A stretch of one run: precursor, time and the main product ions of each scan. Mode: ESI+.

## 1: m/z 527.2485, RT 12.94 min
121.065  18
123.043  100
137.061  41
179.070  33
179.106  17
181.086  54
193.086  33
195.102  38
197.082  53
209.080  86
211.096  21
221.115  32
223.097  51
235.133  20
237.112  67
251.093  18
251.128  28
253.106  29
265.107  20
267.122  53
269.135  17
279.120  24
281.137  19
283.115  46
295.153  33
311.149  25
323.151  20
525.263  20

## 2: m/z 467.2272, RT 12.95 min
121.064  27
123.043  100
137.059  31
163.074  24
165.055  25
177.089  37
179.071  29
181.086  22
193.087  46
195.100  21
209.081  64
221.115  29
223.097  61
235.132  32
237.111  64
249.110  31
251.090  22
251.128  30
267.122  25
277.144  20
279.122  19
293.145  22
293.170  20
295.153  28
309.132  20
465.236  47
465.295  18
467.230  26

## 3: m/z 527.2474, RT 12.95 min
121.063  25
123.043  100
137.058  50
163.075  26
165.054  33
177.090  22
179.070  40
179.106  25
181.086  51
193.087  50
195.101  54
197.080  41
209.080  89
211.096  32
223.097  49
237.111  61
251.092  29
251.127  50
253.108  34
265.107  36
267.122  69
279.129  23
281.140  39
283.118  45
295.151  32
311.148  38
525.274  26
527.246  31

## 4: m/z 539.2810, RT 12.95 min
123.044  100
137.059  41
165.054  32
179.070  55
179.106  30
181.085  69
193.085  61
195.100  37
197.080  45
209.082  71
221.118  46
223.097  51
235.132  52
237.112  90
251.129  50
265.106  30
267.124  29
279.124  48
282.283  50
283.116  33
293.139  45
293.176  34
295.117  58
295.157  47
351.180  37
537.257  65
537.302  51
539.279  45

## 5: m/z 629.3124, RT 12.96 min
123.044  96
137.060  63
165.055  26
179.071  32
181.086  54
193.086  42
195.102  48
197.081  69
209.081  100
211.097  34
221.116  26
223.098  30
237.111  62
251.129  27
253.107  36
255.122  36
267.120  31
283.117  24
295.155  24
307.155  26
309.136  29
311.151  70
313.167  26
323.148  67
325.164  41
327.142  29
329.161  50
341.163  42

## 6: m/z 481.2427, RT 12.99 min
121.065  26
123.044  100
137.059  44
153.055  23
163.075  21
164.082  20
177.091  26
179.070  59
181.085  58
193.085  46
195.101  37
209.080  49
221.115  25
223.098  37
235.131  50
237.111  86
251.128  36
253.107  22
265.106  20
267.124  33
277.144  32
279.124  21
291.159  24
293.136  27
295.153  46
353.191  22
479.262  23
481.247  38

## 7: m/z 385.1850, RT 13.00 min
121.063  44
123.043  100
123.083  14
125.023  27
137.060  19
155.071  11
163.074  14
164.080  13
165.056  24
177.091  15
179.069  44
181.085  28
183.064  27
193.086  20
195.100  14
197.080  53
209.081  58
221.122  12
223.096  24
235.134  18
237.112  49
253.110  27
255.121  58
267.124  15
311.149  12
325.163  13
383.209  18
385.187  27

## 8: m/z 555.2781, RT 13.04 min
123.044  100
137.059  40
163.074  19
179.070  39
181.085  59
193.085  31
195.100  48
197.081  35
209.080  39
221.081  17
221.115  18
223.097  28
235.130  23
237.112  74
251.128  38
253.105  31
255.122  20
265.105  17
267.122  31
279.124  23
293.137  28
295.119  23
295.155  51
307.151  19
309.138  25
311.149  37
369.189  17
553.280  36

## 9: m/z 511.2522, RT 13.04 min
123.044  100
137.059  33
163.074  21
177.091  34
179.070  34
179.104  17
181.087  30
193.088  40
195.101  24
197.082  16
209.080  67
223.096  32
235.131  19
237.113  36
249.113  18
251.094  18
251.128  44
253.107  21
255.122  17
265.106  22
265.143  17
267.120  44
283.117  18
295.152  16
309.137  19
351.180  17
509.266  41
511.252  36

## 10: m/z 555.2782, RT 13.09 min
123.043  100
137.059  43
177.091  23
179.069  35
179.106  21
181.085  61
193.085  42
195.101  42
197.081  45
209.081  55
221.118  22
223.095  31
235.131  26
237.111  78
251.127  30
253.107  22
267.123  49
283.118  27
293.137  34
295.121  24
295.153  75
309.134  33
309.169  29
311.144  34
323.148  27
325.162  27
351.179  25
553.294  41

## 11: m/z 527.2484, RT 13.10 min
123.043  100
137.059  31
177.091  18
179.070  21
181.085  50
193.086  41
195.100  30
197.081  26
207.104  17
209.080  67
211.096  24
223.096  34
235.134  28
237.114  41
251.125  27
253.106  28
267.123  48
271.118  22
279.123  17
281.136  26
283.116  28
295.152  42
311.149  19
323.144  17
325.164  23
337.161  17
525.269  30
527.250  23

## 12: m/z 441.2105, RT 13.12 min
121.064  22
123.043  100
123.081  19
137.060  40
163.075  21
165.055  20
165.091  15
179.071  27
181.085  32
183.064  18
193.086  35
195.101  23
197.079  36
209.082  50
223.097  20
225.076  14
235.133  22
237.113  64
251.128  27
253.109  21
255.122  20
267.123  25
283.119  13
295.154  33
311.147  27
381.187  14
439.229  23
441.209  13

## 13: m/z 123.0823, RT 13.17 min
66.049  4
77.040  10
79.056  35
80.062  5
81.036  2
81.071  5
83.061  11
90.047  2
91.056  6
92.053  4
93.071  2
94.067  3
95.051  5
95.087  6
103.056  6
105.046  9
105.072  8
106.067  59
107.051  16
107.074  52
108.059  9
109.061  3
120.083  28
121.090  86
123.082  100

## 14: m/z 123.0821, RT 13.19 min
57.937  8
65.039  13
77.040  14
79.056  19
83.063  12
101.948  7
105.045  9
106.066  48
107.051  11
107.075  22
108.078  9
116.973  15
120.081  25
121.091  61
123.083  100

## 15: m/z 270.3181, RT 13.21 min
100.075  5
102.133  3
116.972  8
118.968  4
123.083  4
128.966  5
132.967  4
148.973  3
155.994  3
156.891  3
156.997  4
168.996  6
170.999  4
172.990  8
174.993  3
182.980  3
186.224  39
186.969  3
187.226  7
189.009  3
189.118  5
191.002  5
200.880  3
209.894  4
226.254  5
254.249  17
256.269  5
270.317  100

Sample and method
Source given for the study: food metagenome
Mass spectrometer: maXis
Sample: material: not entered; method: C18 reverse phase UHPLC, ESI positive, Bruker maXis impact HD
Data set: GFOP - Food - Beverage - Data set 1
